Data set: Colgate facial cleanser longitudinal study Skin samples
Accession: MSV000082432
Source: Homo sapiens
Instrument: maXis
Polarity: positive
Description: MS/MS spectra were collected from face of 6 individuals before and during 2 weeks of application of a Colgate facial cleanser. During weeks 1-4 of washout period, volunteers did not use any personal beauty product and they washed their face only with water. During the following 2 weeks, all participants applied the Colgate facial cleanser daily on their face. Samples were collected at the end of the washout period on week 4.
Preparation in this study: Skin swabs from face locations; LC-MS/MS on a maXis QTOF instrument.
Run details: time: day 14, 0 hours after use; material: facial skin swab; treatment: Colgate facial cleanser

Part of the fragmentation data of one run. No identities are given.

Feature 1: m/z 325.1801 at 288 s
mass:
107.087 147.117 149.135 155.107 159.121 165.087 175.116 183.140 191.139 233.165 237.045 261.218 267.155 279.226 281.220 282.243 283.263 285.275 287.161 291.214 323.180 325.181
RA:
9 11 13 14 18 3 11 4 14 20 14 13 11 19 3 12 13 19 17 15 17 100

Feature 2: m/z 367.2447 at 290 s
mass:
97.066 123.086 164.109 193.121 229.112 240.234 261.032 265.137 277.223 326.993 327.125 327.216 331.185 339.229 359.240 365.206 365.237 367.244
RA:
10 11 8 6 6 6 6 5 4 4 7 6 3 5 5 9 7 100

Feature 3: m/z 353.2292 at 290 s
mass:
156.134 201.023 247.195 254.866 289.223 294.252 329.308 333.136 334.216 337.238 351.213 353.229
RA:
5 17 9 13 23 17 3 18 11 26 19 100

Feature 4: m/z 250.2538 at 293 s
mass:
96.090 141.128 191.084 209.159 215.187 245.111 248.178 248.253 250.257
RA:
8 11 12 6 8 10 8 11 100

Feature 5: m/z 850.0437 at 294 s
mass:
97.067 159.085 227.001 227.928 245.941 247.175 291.932 316.299 317.942 318.232 319.930 340.935 381.960 471.954 523.957 538.258 563.972 655.927 656.005 670.220 675.975 676.980 696.205 746.389 808.000 809.006 810.012 850.046
RA:
12 6 6 6 8 6 6 8 8 6 11 6 8 6 6 6 11 7 7 6 12 14 8 7 100 27 8 64

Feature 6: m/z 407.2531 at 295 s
mass:
93.072 99.037 111.079 121.039 139.058 155.113 171.142 172.097 172.143 177.112 189.162 205.067 205.192 215.026 248.237 262.227 293.152 319.153 323.172 339.211 351.204 365.110 387.272 389.242 390.245 399.148 405.227 407.252
RA:
7 4 8 8 5 6 27 7 6 6 5 7 8 6 4 8 6 7 4 7 5 4 7 9 4 5 6 100

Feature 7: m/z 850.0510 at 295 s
mass:
168.077 303.088 319.936 543.952 675.979 808.001 808.999 850.050
RA:
4 4 4 5 12 100 18 22

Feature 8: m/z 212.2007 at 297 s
mass:
99.043 137.135 195.130 212.199
RA:
5 25 8 100

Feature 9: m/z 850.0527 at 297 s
mass:
583.985 675.975 808.001 809.009 850.054
RA:
6 7 100 13 23

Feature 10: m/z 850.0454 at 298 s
mass:
193.130 207.104 245.949 262.228 299.944 327.203 333.171 359.954 379.229 431.943 563.971 655.970 675.974 676.979 696.991 782.195 808.002 809.003 850.054
RA:
5 5 6 4 5 4 6 9 5 11 8 5 6 4 4 4 100 19 38

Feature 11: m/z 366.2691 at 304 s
mass:
110.070 138.062 140.066 151.111 156.081 158.040 170.083 171.143 199.042 210.111 224.124 229.189 237.053 247.208 261.153 277.217 279.134 284.207 299.152 299.833 301.095 325.159 337.183 348.253 349.128 349.252 364.255 366.271
RA:
31 8 8 7 22 11 13 28 7 5 6 7 5 9 6 7 7 5 5 4 12 8 9 64 6 15 6 100

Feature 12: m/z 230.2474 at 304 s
mass:
124.087 159.128 208.102 212.236 227.094 230.250
RA:
6 10 7 11 7 100

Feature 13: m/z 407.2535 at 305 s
mass:
116.075 121.036 139.052 157.051 171.138 191.144 194.946 199.058 227.143 251.203 261.221 287.108 329.082 330.082 330.231 331.080 345.108 347.221 359.209 365.159 373.099 374.107 382.121 388.279 389.251 405.140 405.256 407.253
RA:
7 8 10 6 8 7 8 6 5 5 9 5 11 37 8 8 25 7 5 5 71 23 6 7 19 7 6 100

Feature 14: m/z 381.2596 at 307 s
mass:
89.062 96.040 101.060 134.944 143.085 163.114 183.102 214.122 219.174 228.203 232.075 240.115 265.143 279.097 315.087 315.185 319.192 319.285 327.215 337.246 338.311 343.176 347.203 360.173 361.240 369.180 379.196 381.258
RA:
7 4 4 5 4 4 5 2 5 3 3 5 3 5 3 4 7 5 4 4 4 3 2 5 5 2 2 100

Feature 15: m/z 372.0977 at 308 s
mass:
122.083 156.047 171.050 183.058 185.065 210.043 227.124 254.253 268.260 275.091 301.077 317.103 328.071 329.076 331.250 335.215 344.099 345.146
RA:
28 20 26 30 17 25 26 21 7 25 35 17 26 36 9 13 100 35

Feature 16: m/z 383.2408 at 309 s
mass:
95.091 150.020 160.166 191.181 217.135 262.117 267.187 281.243 303.185 309.200 313.224 325.171 328.994 329.790 331.206 338.307 340.131 347.197 365.274 365.344 366.263 381.259 383.240
RA:
2 1 2 2 2 2 1 2 2 3 2 1 2 1 2 3 1 3 2 2 2 30 100

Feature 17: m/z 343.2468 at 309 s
mass:
105.034 106.036 113.097 117.061 135.115 139.113 155.105 163.078 175.139 191.184 193.986 197.117 213.140 215.094 227.203 228.206 240.229 243.134 277.711 306.282 324.285 325.224 327.319 341.218
RA:
27 15 15 23 27 15 12 12 5 23 10 11 11 12 100 36 86 11 12 10 11 18 8 15

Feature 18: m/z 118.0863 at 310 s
mass:
117.921 118.039 118.088 118.124
RA:
15 4 100 21

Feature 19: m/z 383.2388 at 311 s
mass:
158.093 159.105 160.116 179.107 249.124 280.178 283.180 283.255 305.213 309.255 319.234 323.166 323.269 326.138 338.304 340.026 345.251 356.216 363.249 366.206 381.260 383.240
RA:
6 6 9 7 13 8 11 4 12 11 9 10 5 5 12 9 7 5 10 10 66 100

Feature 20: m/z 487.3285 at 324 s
mass:
93.066 135.113 143.078 175.080 179.072 206.069 228.142 285.165 319.219 323.079 353.225 361.093 363.688 371.227 400.303 423.267 443.971 445.290 455.204 469.274 487.323
RA:
7 9 5 6 5 4 6 5 5 5 4 7 2 3 3 7 4 3 4 2 100

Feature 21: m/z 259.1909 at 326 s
mass:
76.037 97.066 113.132 212.202 213.131 213.180 223.135 259.189
RA:
19 14 9 8 9 9 16 100

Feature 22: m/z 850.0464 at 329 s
mass:
155.989 188.081 230.927 243.945 268.198 287.026 289.152 319.929 329.974 365.187 431.952 493.277 511.327 553.293 563.961 575.013 635.957 675.977 677.003 807.429 807.995 809.005 810.036 850.047
RA:
5 4 5 5 5 6 6 11 4 4 10 5 5 5 7 4 4 18 7 4 100 14 5 36

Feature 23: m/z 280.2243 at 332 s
mass:
86.057 107.084 135.077 161.115 163.144 167.133 216.180 235.206 252.268 257.005 262.195 264.266 280.222
RA:
16 25 18 13 11 16 15 15 14 21 19 10 100

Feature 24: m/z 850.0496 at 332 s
mass:
175.135 175.989 256.975 320.919 333.165 339.018 339.938 379.199 391.255 397.186 437.192 491.252 494.059 501.323 515.961 531.342 563.970 655.967 675.980 808.000 809.005 809.056 810.002 848.483 850.045
RA:
6 5 4 9 5 5 6 6 5 5 9 5 4 5 5 4 7 9 14 100 13 5 5 5 40

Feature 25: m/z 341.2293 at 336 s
mass:
106.048 123.039 145.096 163.075 182.126 219.208 223.184 231.217 240.231 263.197 299.174 314.247 322.281 339.217 339.250 341.230
RA:
12 7 13 17 12 11 12 11 15 9 11 11 14 18 29 100

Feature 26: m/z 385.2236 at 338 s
mass:
93.063 109.099 117.093 128.072 129.054 130.085 151.097 152.093 175.159 177.171 189.089 201.171 231.084 235.035 242.070 251.083 254.041 285.178 291.155 297.296 305.266 309.202 320.226 327.215 338.314 349.169 380.074 385.221
RA:
5 6 6 8 6 5 6 6 3 4 5 3 4 5 4 4 4 4 3 4 30 4 3 4 4 3 3 100

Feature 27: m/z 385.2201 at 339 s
mass:
89.058 111.115 127.040 129.108 135.081 144.099 151.094 153.088 165.054 200.175 294.279 296.293 305.269 306.267 315.185 325.234 325.276 333.254 347.215 355.957 364.189 367.269 368.280 383.192 385.224
RA:
4 4 6 3 5 4 10 3 4 3 4 6 42 3 3 2 2 5 5 2 4 3 3 4 100

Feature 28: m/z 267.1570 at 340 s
mass:
174.117 191.183 231.206 236.170 248.210 249.223 251.201 264.722 267.154
RA:
7 10 4 6 6 4 13 2 100

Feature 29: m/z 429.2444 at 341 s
mass:
89.040 95.084 195.114 195.135 199.175 200.167 214.138 216.135 239.162 241.153 254.136 261.170 275.113 287.185 289.175 328.001 349.293 351.252 364.217 367.143 368.287 385.158 395.329 406.158 407.136 410.316 423.155 429.247
RA:
8 5 5 6 22 7 6 9 6 6 6 6 44 20 7 5 13 6 6 5 4 9 4 6 10 4 4 100

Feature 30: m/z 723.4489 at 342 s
mass:
95.085 161.097 191.097 216.094 227.205 257.297 259.135 275.212 287.065 302.308 329.239 351.140 369.222 379.243 383.222 397.281 413.210 435.108 451.245 452.351 463.324 465.185 523.363 580.249 588.322 659.354 721.353 723.448
RA:
7 11 11 8 10 8 6 8 6 6 11 7 7 7 6 6 8 9 6 7 5 7 5 7 10 8 7 100

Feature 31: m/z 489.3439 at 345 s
mass:
89.062 107.085 173.060 209.097 243.202 243.244 272.219 289.162 298.273 307.122 316.283 320.234 339.243 351.133 359.280 376.303 393.318 396.206 410.351 427.112 439.228 444.152 471.301 483.202 486.294 486.361 487.329 489.341
RA:
3 5 6 6 5 7 6 4 4 4 3 4 3 5 2 2 4 4 6 4 3 3 4 3 3 4 7 100

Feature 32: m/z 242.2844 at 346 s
mass:
97.107 107.098 111.076 145.029 167.062 182.169 200.113 205.199 211.168 223.208 229.187 242.287
RA:
13 12 5 4 9 13 19 7 13 9 13 100

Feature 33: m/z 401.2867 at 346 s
mass:
97.100 191.148 277.174 282.282 296.295 297.256 297.299 298.310 303.120 319.152 319.227 380.123 399.359 401.286
RA:
6 4 4 6 100 4 39 4 4 4 5 4 19 62

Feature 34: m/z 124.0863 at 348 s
mass:
123.970 124.041 124.085
RA:
15 32 100

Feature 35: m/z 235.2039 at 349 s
mass:
95.091 107.081 111.116 139.146 163.153 191.187 203.061 217.197 231.088
RA:
41 37 46 60 41 55 34 100 32

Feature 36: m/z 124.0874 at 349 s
mass:
123.079 123.960 124.036 124.087 124.120
RA:
22 22 31 100 31

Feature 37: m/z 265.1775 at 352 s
mass:
181.165 229.185 243.053 247.207
RA:
84 20 79 100

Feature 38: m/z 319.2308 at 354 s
mass:
123.078 123.114 177.168 205.129 245.189 251.074 256.186 273.188 274.198 283.236 285.180 287.195 300.190 301.214 317.207 317.342 319.228
RA:
13 5 7 8 15 5 5 100 33 5 7 8 4 13 6 8 78

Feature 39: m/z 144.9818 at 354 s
mass:
121.967 131.959 144.980
RA:
100 26 81

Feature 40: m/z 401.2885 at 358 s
mass:
89.057 95.096 107.068 110.060 127.037 128.041 133.084 151.094 163.093 194.118 198.044 229.094 237.215 239.235 257.249 261.169 296.295 297.306 298.321 300.259 303.082 319.285 320.288 321.290 356.199 380.202 398.325 399.357
RA:
7 5 12 6 6 8 10 15 6 5 5 5 5 5 6 6 37 7 4 5 5 100 38 12 4 6 6 4

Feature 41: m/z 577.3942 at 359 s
mass:
94.073 134.087 177.110 218.127 239.144 251.160 261.164 276.128 293.123 296.233 311.266 321.232 334.170 361.200 401.235 403.228 443.204 447.260 453.345 465.270 476.265 536.113 557.298 558.328 574.419 575.345 575.612 577.398
RA:
8 7 5 4 8 8 6 5 6 4 4 5 6 8 3 8 4 4 5 7 6 4 5 4 3 13 3 100

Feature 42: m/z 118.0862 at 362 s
mass:
117.977 118.085 118.120
RA:
13 100 16

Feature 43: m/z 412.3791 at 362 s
mass:
121.025 121.098 137.125 158.047 211.148 214.086 235.137 242.284 243.139 243.282 254.242 255.230 256.231 272.253 273.261 312.286 313.285 313.317 356.308 369.155 409.966
RA:
5 7 6 5 5 6 6 5 6 7 5 28 10 24 5 100 8 6 6 12 5

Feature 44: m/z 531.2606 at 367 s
mass:
89.060 113.054 117.093 133.079 177.160 195.057 221.132 231.121 233.186 265.166 278.152 287.160 287.257 308.226 353.253 369.233 387.256 408.283 411.305 414.265 415.243 454.296 460.329 471.310 488.214 488.244 529.347 531.256
RA:
3 3 2 2 4 3 4 3 3 3 3 3 3 2 2 3 2 2 12 4 3 2 3 4 2 2 8 100

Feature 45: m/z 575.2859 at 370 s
mass:
123.049 177.112 209.154 213.989 229.195 239.082 239.126 251.072 265.101 291.104 293.214 301.113 315.273 335.176 378.255 390.221 393.278 398.154 409.088 455.332 456.336 471.317 495.339 496.319 545.249 573.331 573.383 575.283
RA:
2 2 1 1 2 1 2 2 2 2 1 1 2 2 2 1 1 1 1 6 5 1 2 1 1 2 3 100

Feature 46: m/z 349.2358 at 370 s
mass:
110.092 123.118 141.164 152.058 255.234 283.187 307.131 312.290 319.143 331.184 347.238 347.266 349.240
RA:
11 15 15 16 13 6 11 9 10 13 8 7 100

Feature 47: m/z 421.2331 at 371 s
mass:
146.981 198.990 221.056 241.177 250.158 269.932 293.159 321.146 322.152 323.158 337.101 337.169 361.211 380.306 403.290 403.306 416.495 419.201 419.266 419.291 421.236
RA:
7 9 3 4 6 3 3 19 11 4 1 3 3 3 2 3 2 9 2 3 100

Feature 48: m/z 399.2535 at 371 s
mass:
103.036 119.088 125.093 135.106 199.071 202.104 255.174 255.231 287.244 290.242 293.274 296.293 299.165 300.162 301.161 302.841 311.188 320.223 320.273 343.146 347.251 355.212 359.887 363.307 381.279 397.256 397.283 397.315
RA:
22 40 23 16 60 38 16 21 14 18 11 66 100 35 20 12 18 13 25 16 13 17 5 27 14 25 32 13

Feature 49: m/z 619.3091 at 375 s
mass:
103.038 133.088 140.158 177.112 195.064 227.198 239.090 257.250 287.208 301.266 319.219 322.246 323.216 336.124 363.254 371.226 391.980 440.928 451.371 499.357 500.356 515.352 539.356 539.414 540.416 541.429 617.361 619.309
RA:
1 1 1 1 1 1 1 1 1 1 1 1 1 1 1 1 1 1 1 4 1 1 1 9 3 1 1 100

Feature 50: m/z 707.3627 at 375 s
mass:
97.099 131.072 133.084 177.107 249.023 257.253 265.113 283.117 295.158 363.065 390.096 403.252 407.285 413.192 420.182 422.266 567.307 579.990 587.415 588.411 589.422 605.414 609.461 627.465 628.469 704.523 705.465 707.363
RA:
2 1 1 2 1 2 1 1 1 1 1 1 2 1 1 1 2 2 10 5 2 1 1 2 2 1 3 100

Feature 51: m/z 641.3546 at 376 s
mass:
133.082 221.131 227.203 228.195 243.149 344.277 369.264 395.194 561.400 562.408
RA:
5 5 39 4 5 4 5 4 100 45
